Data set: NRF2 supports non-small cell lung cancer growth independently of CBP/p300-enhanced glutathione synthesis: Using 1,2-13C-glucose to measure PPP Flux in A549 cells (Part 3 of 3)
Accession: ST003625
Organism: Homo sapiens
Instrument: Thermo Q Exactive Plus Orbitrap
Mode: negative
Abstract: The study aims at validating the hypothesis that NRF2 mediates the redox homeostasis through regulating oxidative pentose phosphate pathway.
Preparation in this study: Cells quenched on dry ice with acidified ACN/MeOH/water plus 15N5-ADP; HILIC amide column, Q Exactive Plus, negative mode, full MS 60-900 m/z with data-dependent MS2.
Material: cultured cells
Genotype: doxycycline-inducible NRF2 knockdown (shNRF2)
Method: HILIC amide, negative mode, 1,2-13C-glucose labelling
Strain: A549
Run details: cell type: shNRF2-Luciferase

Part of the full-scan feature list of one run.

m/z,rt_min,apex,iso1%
608.212,5.08,2.6e6,20
510.002,5.08,1.0e6,23
426.022,5.08,9.6e5,-
429.032,5.08,9.0e5,-
435.557,5.08,7.3e5,-
463.102,5.08,4.8e5,-
243.077,5.08,4.5e5,-
280.036,5.09,5.2e6,-
88.039,5.09,3.9e6,-
427.026,5.09,1.7e6,-
344.525,5.09,1.6e6,-
345.027,5.09,1.2e6,61
411.131,5.09,8.1e5,-
272.054,5.09,6.2e5,-
527.591,5.09,4.6e5,-
72.992,5.09,4.2e5,-
594.196,5.09,4.0e5,-
526.663,5.09,3.9e5,-
289.115,5.09,9.1e5,24
344.024,5.09,8.5e5,-
437.062,5.09,7.1e5,62
284.041,5.09,1.7e6,-
262.025,5.09,1.1e6,-
426.150,5.09,9.1e5,23
525.660,5.09,7.3e5,42
434.127,5.09,7.1e5,45
80.016,5.09,5.3e5,-
252.064,5.09,4.5e5,-
286.048,5.09,4.0e5,-
60.520,5.09,3.7e5,-
619.125,5.09,3.6e5,-
306.065,5.10,3.1e6,25
216.051,5.10,2.5e6,18
111.008,5.10,2.1e6,-
251.060,5.10,1.9e6,22
128.034,5.10,1.9e6,10
225.064,5.10,1.5e6,-
196.061,5.10,1.1e6,24
159.527,5.10,1.0e6,-
428.029,5.10,9.7e5,-
172.061,5.10,8.0e5,-
243.062,5.10,7.8e5,-
617.193,5.10,5.0e5,-
290.556,5.10,6.9e5,43
146.045,5.10,5.8e5,-
169.039,5.10,4.0e5,-
528.093,5.10,3.9e5,-
218.035,5.10,3.4e5,-
342.044,5.11,1.6e6,15
436.058,5.11,1.4e6,51
259.022,5.11,1.0e6,-
686.195,5.11,7.9e5,34
525.110,5.11,6.1e5,-
430.036,5.11,5.1e5,-
507.995,5.11,2.0e6,-
507.144,5.11,4.0e5,-
646.168,5.11,3.6e5,-
505.989,5.12,2.2e6,-
381.546,5.13,9.5e5,-
291.519,5.13,6.4e5,41
383.051,5.13,5.1e5,72
473.581,5.13,3.5e5,74
581.034,5.13,1.4e6,-
403.999,5.13,1.1e6,-
382.048,5.13,8.0e5,76
406.005,5.13,5.3e5,-
508.999,5.13,1.8e6,-
582.038,5.13,1.7e6,-
583.041,5.13,1.2e6,-
402.995,5.13,1.1e6,-
584.044,5.13,1.1e6,61
115.030,5.13,1.0e6,14
290.515,5.13,9.9e5,59
177.031,5.13,7.9e5,-
405.002,5.13,6.4e5,-
117.009,5.13,5.8e5,14
130.086,5.14,2.3e6,-
290.013,5.14,7.8e5,-
407.009,5.14,3.6e5,-
506.992,5.14,3.3e6,-
88.039,5.15,4.4e6,-
127.000,5.15,2.6e6,-
87.008,5.15,6.7e5,-
91.030,5.16,1.2e6,8
102.055,5.16,4.2e5,-
133.063,5.16,3.8e5,-
422.088,5.16,1.1e6,-
243.895,5.16,6.1e5,-
134.017,5.16,4.8e6,-
155.915,5.16,4.0e5,-
130.086,5.17,2.3e6,8
221.060,5.17,1.8e6,-
123.901,5.17,8.2e5,-
114.935,5.17,8.9e5,-
116.933,5.17,4.3e5,-
423.091,5.17,3.5e5,-
119.016,5.20,8.3e5,-
483.965,5.21,3.9e6,48
482.962,5.21,2.3e6,-
485.971,5.21,2.0e6,-
486.975,5.21,1.1e6,28
406.005,5.21,8.6e5,-
402.995,5.21,8.5e5,-
405.002,5.21,7.6e5,-
194.946,5.21,5.1e5,-
407.009,5.21,4.6e5,-
127.000,5.21,2.2e6,-
90.046,5.21,3.7e5,-
425.081,5.22,1.4e6,21
403.998,5.22,1.3e6,-
91.030,5.22,1.0e6,-
396.602,5.23,1.3e6,25
186.992,5.23,6.6e5,-
316.561,5.23,4.7e5,-
317.064,5.23,4.4e5,-
158.938,5.23,3.7e5,-
134.017,5.24,4.6e6,-
174.946,5.24,3.1e6,-
67.906,5.24,1.3e6,-
110.024,5.24,1.2e6,-
272.089,5.24,1.1e6,19
184.985,5.24,1.1e6,-
283.264,5.24,9.7e5,21
221.030,5.24,7.4e5,-
195.050,5.24,5.1e5,-
174.954,5.24,4.5e5,-
67.905,5.24,3.8e5,-
196.994,5.24,4.3e6,-
154.946,5.24,9.7e5,-
119.016,5.24,9.3e5,-
307.069,5.24,7.8e5,44
197.057,5.24,6.5e5,-
173.957,5.24,6.2e5,17
232.979,5.24,4.9e5,-
179.037,5.24,4.5e5,-
197.993,5.24,3.7e5,-
68.018,5.24,3.6e5,-
316.060,5.24,1.4e6,-
333.029,5.24,9.6e5,15
633.127,5.24,7.8e5,36
338.049,5.24,5.3e5,27
397.104,5.24,4.0e5,-
334.026,5.24,3.9e5,37
449.105,5.26,1.2e6,27
451.112,5.27,3.7e5,36
112.050,5.28,1.7e6,-
155.001,5.28,3.1e6,-
61.987,5.28,1.3e6,-
130.086,5.29,2.1e6,-
127.000,5.31,2.6e6,-
196.894,5.31,7.3e5,-
176.935,5.32,6.3e5,-
114.935,5.32,3.7e5,-
78.958,5.32,4.3e6,-
482.981,5.32,7.8e5,50
340.996,5.32,6.6e5,-
117.009,5.32,4.4e5,14
241.059,5.32,3.5e5,-
252.999,5.32,8.4e5,13
288.950,5.32,5.9e5,-
186.964,5.32,5.9e5,-
130.086,5.33,2.0e6,-
111.008,5.33,1.5e6,-
481.978,5.33,8.9e5,-
171.910,5.33,6.0e5,-
484.987,5.33,4.2e5,-
228.921,5.33,3.8e5,-
60.992,5.34,2.5e6,-
88.039,5.34,4.0e6,-
127.000,5.34,2.6e6,-
194.946,5.34,6.9e5,-
134.017,5.35,4.2e6,-
178.972,5.35,6.1e5,-
111.008,5.35,1.8e6,-
91.030,5.35,1.2e6,-
113.014,5.35,4.8e5,-
159.113,5.36,1.1e6,-
112.011,5.36,5.6e5,-
117.009,5.36,5.5e5,-
243.895,5.36,5.4e5,-
155.915,5.36,3.9e5,-
61.987,5.37,1.9e6,-
136.023,5.38,2.1e6,-
195.050,5.38,8.5e5,-
88.039,5.39,3.9e6,-
135.029,5.39,2.1e6,-
255.107,5.39,1.7e6,10
174.101,5.39,9.9e5,-
271.081,5.39,9.1e5,-
347.216,5.39,8.2e5,14
112.984,5.39,5.0e5,-
137.027,5.39,4.4e5,-
154.946,5.39,3.7e5,-
89.023,5.39,3.2e6,8
61.987,5.39,3.1e6,-
91.030,5.39,1.3e6,-
197.057,5.39,1.0e6,-
132.029,5.39,1.0e6,11
156.077,5.39,1.0e6,11
154.061,5.39,9.7e5,10
